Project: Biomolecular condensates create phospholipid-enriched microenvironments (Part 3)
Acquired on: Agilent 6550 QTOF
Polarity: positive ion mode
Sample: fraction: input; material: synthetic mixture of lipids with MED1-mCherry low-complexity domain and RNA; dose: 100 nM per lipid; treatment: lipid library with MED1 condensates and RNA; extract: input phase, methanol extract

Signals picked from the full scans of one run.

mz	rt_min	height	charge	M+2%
308.117	0.59	5.4e5	1	-
346.010	0.59	3.2e5	-	-
251.237	0.59	3.0e5	1	-
638.101	0.59	2.9e5	1	-
237.221	0.59	1.8e5	-	-
420.332	0.59	1.7e5	1	-
317.056	0.59	1.2e5	-	-
674.462	0.59	1.2e5	-	-
338.342	0.59	1.1e5	-	-
291.266	0.59	9.9e4	-	-
329.095	0.59	9.8e4	-	-
225.149	0.59	9.7e4	-	-
263.236	0.59	8.9e4	-	-
277.252	0.59	8.7e4	-	-
149.023	0.59	8.7e4	-	-
609.146	0.59	8.3e4	-	-
249.221	0.59	6.7e4	-	-
391.284	0.59	6.2e4	-	-
371.316	0.59	6.1e4	-	-
129.066	0.59	5.9e4	-	-
321.130	0.60	4.9e5	1	-
325.201	0.60	2.0e5	-	-
311.186	0.60	1.7e5	-	-
221.117	0.60	1.6e5	-	-
223.206	0.60	1.3e5	-	-
249.108	0.60	1.1e5	-	-
315.080	0.62	5.5e5	1	-
930.191	0.62	2.9e5	1	12
201.102	0.62	1.5e5	-	-
901.237	0.62	9.8e4	1	-
419.087	0.62	8.9e4	-	-
160.060	0.64	2.3e5	-	-
294.178	0.65	4.4e5	-	-
296.106	0.69	6.1e4	-	-
293.100	0.70	2.2e7	-	-
293.175	0.70	3.2e6	-	-
260.166	0.70	9.4e4	-	-
292.114	0.70	8.2e4	-	-
89.070	0.70	6.2e4	-	-
295.103	0.75	5.9e5	-	-
